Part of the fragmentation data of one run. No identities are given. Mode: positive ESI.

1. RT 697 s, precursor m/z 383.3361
383.334|1000
381.320|948
95.087|118
331.335|118
107.087|78
137.135|77
200.111|76
149.131|76
109.102|75
151.147|74
135.113|73
121.102|70
169.096|69
363.330|68
161.136|65
121.067|55
153.090|49
101.043|47
148.053|47
239.178|47
262.269|47
202.082|46
367.360|43
111.119|42
159.123|41
365.372|40
333.351|39
143.090|39
221.229|39
368.339|39
123.120|38
367.307|36
161.106|35
332.343|35
199.146|34
205.192|34

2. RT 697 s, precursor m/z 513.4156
513.414|1000
511.362|562
510.496|154
475.306|105
492.465|95
201.071|88
511.498|88
417.315|79
257.178|76
471.327|70
143.020|68
146.122|68
511.267|68
384.340|64
392.213|64
162.064|63
473.342|62
493.458|62
243.224|61
406.376|61
404.194|60
497.379|60
109.101|59
473.294|59
495.362|59
167.144|52
203.092|50
227.145|49
159.077|46
180.086|46
496.391|44
211.151|42
465.332|42
283.202|41
327.224|41
283.170|39

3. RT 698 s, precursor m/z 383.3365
383.334|1000
381.319|567
109.099|68
331.342|61
135.117|60
261.255|60
107.084|55
161.119|51
247.241|51
177.163|48
367.340|45
145.102|43
221.227|43
105.067|42
207.206|42
95.084|40
281.222|39
217.166|38
276.271|37
275.270|37
170.161|36
365.337|36
165.162|33
152.144|33
151.154|32
141.075|31
189.165|31
214.134|29
289.292|28
164.156|27
111.116|27
115.057|27
231.168|27
257.196|27
193.193|26
369.325|25

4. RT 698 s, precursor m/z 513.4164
513.415|1000
511.360|409
510.489|88
417.319|81
511.505|78
415.299|57
257.157|57
289.196|49
510.361|48
129.072|43
472.323|42
223.120|41
146.117|40
113.079|36
367.342|36
123.117|35
510.331|35
471.337|34
511.445|34
122.096|33
493.374|33
215.137|31
151.148|30
189.100|30
447.365|30
475.305|30
109.098|29
161.132|27
227.188|27
493.438|27
191.099|26
495.399|25
245.141|25
498.371|24
221.137|23
257.201|23

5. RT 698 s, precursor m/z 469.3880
469.387|1000
467.440|241
427.300|151
429.320|140
430.324|124
467.346|121
371.331|110
466.447|89
467.307|78
372.332|76
215.183|75
466.373|73
369.322|71
466.320|69
185.140|68
428.300|66
449.339|62
447.325|58
285.238|57
257.160|55
243.033|53
449.422|52
467.276|52
237.169|51
454.433|50
115.058|49
147.135|48
231.137|47
374.356|42
431.326|42
449.245|41
370.340|39
425.330|39
147.116|38
452.440|38
425.287|38

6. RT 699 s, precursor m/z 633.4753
633.471|1000
631.513|240
631.436|204
577.446|152
631.609|141
146.116|138
324.246|138
269.148|126
630.587|103
252.250|102
439.328|102
631.329|98
591.372|90
255.180|85
100.042|82
329.172|82
303.280|79
360.276|75
223.140|70
630.496|70
316.283|69
272.260|66
121.102|65
372.289|65
149.131|63
367.214|63
629.598|62
290.167|60
297.192|60
616.461|60
578.462|59

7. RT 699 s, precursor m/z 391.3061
391.302|1000
149.024|806
389.347|472
388.360|448
167.031|326
177.163|315
373.343|305
231.204|264
147.125|251
163.149|243
105.068|232
135.113|216
121.101|213
107.084|210
261.258|205
343.335|197
291.215|189
219.209|186
344.345|186
247.242|183
263.200|183
199.151|178
345.357|167
176.161|159
46.955|156
130.076|156
133.104|143
245.230|140
375.359|140
149.133|132
159.117|132
165.166|132
153.083|129
389.232|129
175.070|127
123.119|124

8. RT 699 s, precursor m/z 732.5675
538.519|1000
556.531|871
256.264|488
732.562|371
238.253|341
539.523|260
300.290|215
557.532|209
239.258|112
257.266|102
520.508|101
301.290|83
226.254|75
558.530|73
540.524|71
274.273|56
521.510|47
714.553|43
282.276|36
123.117|35
541.533|33
447.317|32
715.557|32
395.329|31

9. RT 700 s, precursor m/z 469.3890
469.386|1000
427.298|122
467.436|110
430.315|97
466.433|91
371.336|80
429.320|71
467.334|63
370.322|52
267.206|50
453.327|45
428.304|42
447.341|39
450.365|39
161.136|37
431.317|37
369.319|37
127.054|35
202.102|34
406.336|34
425.281|34
431.350|34
281.235|33
185.142|33
197.137|32
449.346|31
159.114|26
299.186|23
311.154|23
187.120|21
433.380|21
451.305|21

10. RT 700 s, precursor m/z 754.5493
754.543|1000
578.512|419
579.519|150
647.444|99
535.324|84
383.342|74
393.307|68
215.145|63
494.496|61
385.385|57
752.513|52
220.124|52
362.157|52
578.619|52
210.096|51
751.513|50
331.244|49
521.836|48
376.371|46
381.322|46
580.517|44
620.514|43
384.335|41
369.316|41
382.325|40
371.348|39
271.082|38
253.075|37
146.118|36
385.354|36
577.462|36
736.611|35
305.158|33
503.449|33
275.166|32

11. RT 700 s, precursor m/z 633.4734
633.473|1000
577.450|147
631.593|139
324.253|134
631.432|129
146.115|112
507.345|107
272.266|105
631.339|105
293.292|84
630.496|84
631.553|84
223.138|80
630.398|76
191.110|74
353.116|74
123.082|73
630.589|72
267.177|71
413.337|71
118.051|68
183.123|68
227.189|68
614.490|65
631.387|64
307.196|60
177.165|56
122.095|55
175.135|54
181.035|53
328.298|52
615.409|52
561.461|51
353.209|49
629.585|49
421.192|48

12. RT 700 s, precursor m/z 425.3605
425.361|1000
423.321|145
149.098|85
131.083|82
267.209|80
217.110|77
95.087|73
173.131|71
423.382|70
167.090|68
395.453|68
253.195|65
161.088|64
148.127|62
381.321|62
413.252|62
105.073|61
411.345|60
241.196|55
179.174|54
195.119|52
405.315|52
151.149|51
161.135|48
133.100|47
409.346|46
269.224|44
137.135|42
229.100|42
410.364|40

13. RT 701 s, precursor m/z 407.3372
407.333|1000
405.319|614
123.117|121
189.163|95
135.119|93
109.102|92
121.101|89
177.164|87
137.135|83
404.301|78
163.150|72
357.353|71
149.133|65
159.118|62
175.148|62
161.131|61
119.083|60
203.179|60
233.232|59
163.058|59
145.102|58
107.085|57
147.118|56
231.211|53
201.163|50
173.132|49
111.115|47
151.057|45
215.181|45
217.196|43
149.025|43
105.068|42
205.195|42
245.226|42
120.093|41
95.089|40

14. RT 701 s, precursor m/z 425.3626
425.359|1000
423.326|157
227.091|81
423.238|71
175.148|69
423.197|66
387.324|64
217.104|64
409.325|60
383.335|57
365.290|56
423.422|55
110.104|54
102.961|51
111.116|49
297.259|46
381.266|46
422.371|46
159.116|44
185.136|43
169.102|42
245.147|42
405.335|41
210.141|40
269.192|40
389.347|39
231.214|37
410.343|36
197.139|34
200.113|34
173.127|33
183.083|32
407.330|31

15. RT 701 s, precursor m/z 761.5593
761.555|1000
759.571|770
274.219|152
647.446|152
381.318|130
380.256|118
180.027|116
371.334|108
300.293|105
259.098|92
198.041|90
275.194|87
743.542|85
362.235|84
744.533|84
184.071|84
407.250|81
535.322|81
337.203|80
265.217|78
397.345|77
170.042|73
648.472|73
216.047|68
100.039|67
759.386|67
328.247|66
382.225|66
395.334|66
403.300|66
215.067|64
383.333|63
247.204|62
253.127|61
264.230|61
266.243|61

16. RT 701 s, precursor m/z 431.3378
429.317|1000
431.334|855
429.368|310
109.102|158
429.425|145
161.041|134
135.119|124
149.132|122
428.422|122
412.324|116
175.056|111
398.365|111
163.078|106
191.091|103
428.368|101
161.119|99
415.300|99
191.170|89
413.293|88
177.077|86
259.150|86
166.079|83
187.153|83
388.364|82
177.169|79
256.161|78
143.084|75
225.166|75
245.225|75
145.102|73
203.086|73
373.303|73
204.092|72
301.191|72
107.083|70
215.176|68

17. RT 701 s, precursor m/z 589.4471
589.443|1000
587.425|251
586.453|172
146.115|120
587.510|117
137.131|115
586.525|112
573.524|109
586.398|108
239.238|107
573.415|95
263.239|84
504.809|84
574.489|82
281.335|78
223.075|74
394.240|74
524.324|74
187.009|73
355.194|72
572.420|72
133.109|67
271.214|65
305.193|65
373.189|59
249.171|55
571.461|55
302.215|54
319.108|54
123.120|53
269.128|53
147.121|51
464.311|50
487.340|50

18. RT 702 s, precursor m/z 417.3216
417.318|1000
415.302|145
176.060|79
399.325|69
133.103|66
189.076|64
203.093|63
414.419|49
173.131|47
403.749|45
214.164|45
177.075|44
109.100|44
163.054|43
167.090|43
205.101|43
368.349|41
414.288|40
190.078|39
259.142|39
327.296|39
149.135|38
161.151|37
217.102|37
50.927|36
175.058|36
151.096|34
187.145|34
403.375|33
341.298|32
149.066|32
256.218|31
150.134|30
217.199|30
400.359|30
148.029|30

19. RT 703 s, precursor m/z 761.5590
761.554|1000
759.575|490
743.550|121
265.218|113
362.231|109
648.461|102
198.041|102
535.327|96
647.444|84
426.250|83
380.240|83
479.296|77
300.288|72
282.240|66
215.191|65
383.330|64
180.029|62
381.323|60
408.238|60
197.190|58
744.537|58
425.263|57
328.248|56
394.323|56
274.214|55
375.336|55
292.225|54
134.045|54
287.089|54
443.266|54
170.046|50
393.324|50
385.348|49
310.233|48
349.229|47
369.318|47

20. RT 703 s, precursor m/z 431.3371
431.335|1000
429.319|758
428.305|204
429.371|154
428.423|147
428.373|137
185.133|133
189.077|132
149.041|110
415.426|109
91.053|108
175.059|99
191.087|99
245.135|94
385.342|93
271.145|91
391.300|91
109.101|90
175.147|88
111.118|85
145.096|85
411.354|85
227.181|82
412.362|82
173.128|81
413.376|77
133.100|76
136.133|76
261.840|74
381.358|74
429.425|70
229.112|67
177.081|65
217.104|65
121.100|63
149.132|61

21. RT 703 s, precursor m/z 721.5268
721.522|1000
719.499|141
146.123|117
663.490|91
717.570|82
380.311|74
336.196|66
151.148|65
371.355|64
131.031|63
249.192|62
321.226|62
191.141|61
184.071|53
212.110|53
551.327|52
249.156|51
156.066|50
413.309|43

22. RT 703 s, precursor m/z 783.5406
783.530|1000
407.336|192
395.330|188
668.502|141
622.498|140
146.119|136
403.307|123
184.080|121
524.504|120
417.332|113
781.511|110
393.312|109
408.331|109
311.295|104
385.350|104
765.512|104
386.348|102
397.356|102
779.515|102
381.321|97
256.188|90
398.341|89
383.331|88
406.321|88
259.096|85
203.144|83
415.295|83
781.365|83
388.356|76
516.446|75
624.505|72
252.139|69
147.121|68
311.138|64
413.265|64
669.507|62

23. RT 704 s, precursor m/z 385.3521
385.349|1000
383.335|785
382.318|92
165.165|59
93.036|47
333.355|46
111.117|45
113.133|45
138.136|45
125.141|41
231.175|41
365.317|41
188.812|40
173.137|39
185.135|37
151.149|35
181.093|35
149.139|33
109.103|32
193.196|32
259.210|31
179.180|31
383.280|30
369.307|29
183.116|28

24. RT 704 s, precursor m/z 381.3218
381.320|1000
109.100|198
135.116|152
379.303|151
219.213|136
161.100|113
123.119|102
161.125|101
121.062|100
171.116|96
277.293|93
363.366|80
177.168|76
149.133|73
120.089|72
244.169|72
349.188|72
95.090|69
213.166|69
151.151|66
247.241|66
137.131|61
379.344|60
173.125|59
379.386|57
97.102|55
233.224|54
194.195|53
163.148|52
363.316|52
365.369|49
378.363|48
379.163|48

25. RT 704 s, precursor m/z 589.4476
589.443|1000
587.417|166
587.309|93
383.210|87
587.471|70
309.109|70
163.150|65
464.303|58
146.118|57
181.050|55
479.267|55
587.339|54
405.184|51
187.147|49
166.104|48
193.045|48
570.430|48
586.525|48
163.077|45
586.360|45
332.164|42
197.134|41
136.942|41
139.038|41
391.339|41
177.086|40
122.095|38
384.210|38
332.241|37
587.544|36
531.383|34
463.307|31
574.529|31
165.060|29
488.380|29
213.076|28

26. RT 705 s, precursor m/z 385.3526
385.351|1000
383.335|530
109.101|54
149.127|49
111.116|47
159.113|47
137.136|43
369.316|42
382.338|36
169.101|34
45.912|31
222.227|31
107.086|30
245.192|30
269.227|27
189.130|26
311.278|26
105.068|26
95.086|25
105.038|25
123.119|25
241.203|25
199.115|24
119.049|24
345.223|24

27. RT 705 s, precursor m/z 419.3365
419.333|1000
417.319|954
416.422|103
95.085|95
417.429|81
369.352|80
149.025|79
189.075|74
189.165|74
119.091|62
187.145|61
199.148|61
121.103|59
203.178|59
173.130|57
217.197|57
163.150|55
161.046|55
133.099|54
201.159|53
227.142|53
416.285|53
177.164|51
243.204|51
370.348|51
163.060|49
203.089|49
399.307|47
405.348|47
211.150|45
135.119|45
141.069|43
401.375|43
175.061|43
251.189|42
415.167|41

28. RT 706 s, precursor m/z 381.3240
381.326|1000
179.183|175
379.300|154
121.100|139
111.117|138
233.225|138
123.116|122
109.101|114
151.148|106
173.136|103
378.370|98
161.186|84
45.949|82
253.125|80
132.062|79
361.347|76
329.327|74
207.216|70
95.091|64
241.154|63
365.378|63
149.132|61
219.209|61
137.126|59
333.350|59
177.166|56
303.300|55
365.317|55
227.180|52
364.361|52

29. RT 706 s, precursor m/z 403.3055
403.300|1000
355.334|445
401.343|435
401.289|322
109.100|306
161.047|306
175.056|286
203.091|279
261.163|266
173.134|259
163.053|249
205.192|236
107.084|223
385.378|223
387.365|223
400.358|219
149.038|213
161.098|209
176.147|209
255.212|209
385.341|206
153.134|203
139.152|196
142.077|196
337.356|196
217.190|193
235.164|193
145.108|189
123.114|186
159.121|179
189.163|173
121.103|169
137.133|166
147.114|166
367.343|166
177.072|163

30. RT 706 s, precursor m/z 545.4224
545.417|1000
146.118|173
542.483|128
543.377|122
109.102|119
543.457|111
248.110|108
175.057|107
419.280|106
542.558|104
185.133|96
308.166|94
501.312|93
529.376|91
162.044|76
542.467|76
93.084|75
298.184|75
485.348|75
237.132|72
542.374|72
100.113|71
213.881|71
299.174|70
145.099|68
149.109|68
197.100|68
123.095|60
124.098|60
200.122|58
133.101|57
142.055|57
444.338|56
528.367|56
543.531|51
257.147|50

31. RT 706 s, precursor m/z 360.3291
360.328|1000
94.064|151
107.073|126
133.099|113
163.144|98
108.070|85
358.318|85
188.033|81
122.098|77
196.083|76
235.155|76
343.342|76
303.133|58
345.351|51

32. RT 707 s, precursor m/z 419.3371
419.333|1000
417.319|564
189.166|95
416.426|82
135.027|74
123.115|74
149.133|65
217.197|63
417.437|62
399.309|54
95.084|53
163.149|51
416.308|51
133.106|51
163.058|51
205.197|50
217.102|50
177.077|50
131.085|48
203.176|47
233.224|46
107.083|44
109.099|44
135.117|44
175.058|44
367.344|42
416.358|42
176.060|41
246.143|41
189.075|40
231.208|40
403.355|37
94.078|36
219.077|36
399.350|34
203.086|33

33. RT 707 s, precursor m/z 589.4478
589.442|1000
587.536|82
587.411|76
479.271|67
586.509|66
156.077|51
213.081|42
399.269|42
586.383|40
587.488|40
531.333|39
193.120|38
519.249|37
587.309|37
287.156|35
481.272|33
377.191|32
535.315|32
149.057|31
337.241|31
491.423|31
186.087|31
309.199|31
503.256|31
510.378|30
279.064|29
239.153|28
383.200|28
440.278|28
190.138|28
225.143|28
179.191|27
586.432|27
168.109|26
546.396|26
573.436|26

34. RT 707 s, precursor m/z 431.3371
431.333|1000
429.320|695
428.423|208
189.165|122
219.117|116
429.426|108
109.099|107
173.132|102
428.298|101
393.316|97
231.117|94
215.183|91
161.134|87
115.052|86
415.331|80
232.224|71
197.106|68
337.214|68
191.102|67
411.365|67
145.101|66
163.150|64
379.337|64
109.945|63
163.057|63
153.037|60
233.240|60
414.347|60
175.055|57
178.043|57
227.178|57
175.149|56
149.135|53
232.122|53
255.201|53
383.372|52

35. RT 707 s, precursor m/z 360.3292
360.325|1000
94.064|140
306.123|57
161.116|56
199.762|53
163.149|51
123.114|45
358.314|44
95.067|43
159.087|42
345.371|41
159.111|37
342.321|36

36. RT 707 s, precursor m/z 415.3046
415.303|1000
412.355|353
413.284|329
413.344|323
191.176|245
359.358|216
161.043|186
161.131|173
259.245|169
395.327|167
163.061|145
162.049|141
397.286|133
197.134|125
134.103|118
134.119|116
181.116|116
145.106|112
217.128|110
175.057|108
395.380|108
399.333|108
189.074|106
175.147|102
189.167|100
259.154|100
400.317|100
203.089|98
109.106|96
160.036|94
189.125|94
199.153|94
213.166|94
354.286|94
371.333|94
129.063|92

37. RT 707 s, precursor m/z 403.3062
403.303|1000
401.361|523
401.337|375
147.118|314
189.073|300
191.091|295
135.116|279
176.063|271
149.128|268
217.102|257
400.359|249
173.132|244
185.125|244
385.349|241
119.085|236
133.101|220
165.160|206
383.331|196
289.190|190
153.082|188
401.286|185
245.224|182
137.135|169
161.135|169
288.154|166
133.085|161
181.099|161
201.136|158
229.188|158
177.163|156
259.243|156
141.118|153
174.140|153
377.079|153
385.322|153
189.164|145

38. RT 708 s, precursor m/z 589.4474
589.444|1000
587.416|57
250.251|51
586.504|45
586.540|43
213.074|41
146.115|38
289.077|34
156.080|33
421.263|33
586.448|33
477.319|33
570.403|33
100.080|32
199.092|31
479.262|31
249.138|31
175.151|30
463.300|29
139.081|28
193.052|28
586.469|28
587.335|27
296.166|27
534.377|27
195.081|26
573.464|26
535.326|25
315.232|25
487.374|24
546.401|24
193.117|24
162.102|23
181.052|23
574.521|23
104.072|23

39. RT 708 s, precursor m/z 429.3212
429.318|1000
427.302|352
147.116|109
201.078|102
413.374|98
427.361|98
426.409|96
217.105|91
159.115|85
243.219|85
121.101|84
149.043|84
381.353|84
147.026|80
414.326|75
176.053|73
171.116|70
203.093|69
379.330|66
195.119|62
367.342|62
173.099|61
285.178|60
184.191|58
197.125|58
190.081|55
219.122|53
173.139|52
241.194|52
259.158|50
109.101|49
339.205|48
341.234|48
411.351|47
135.120|46
193.064|46

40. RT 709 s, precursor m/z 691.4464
691.440|1000
251.090|292
205.087|259
146.116|244
223.100|199
407.175|162
519.289|159
689.480|154
284.283|153
689.529|136
182.094|125
688.479|125
513.503|121
269.101|119
653.316|110
147.074|105
631.417|104
233.081|100
133.101|96
228.235|95
285.196|85
688.577|82
176.069|78
239.187|78
450.281|77
494.490|77
525.245|77
481.295|76
632.429|76
243.163|74
245.122|74
381.274|74
687.471|74
109.102|72
122.094|71
161.056|71

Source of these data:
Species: Cyanobacteria
Instrument: maXis
Study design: A crude extract library of field-collected marine cyanobacteria from Panama and the Red Sea, profiled by LC-MS/MS for natural product discovery. Each run is a different field collection, with no designed comparison between groups.
Preparation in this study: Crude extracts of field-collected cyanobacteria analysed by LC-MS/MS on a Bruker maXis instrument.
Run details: method: maXis LC-MS/MS; material: field-collected marine cyanobacteria crude extract
Dataset: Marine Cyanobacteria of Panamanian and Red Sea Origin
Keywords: cyanobacteria
Accession: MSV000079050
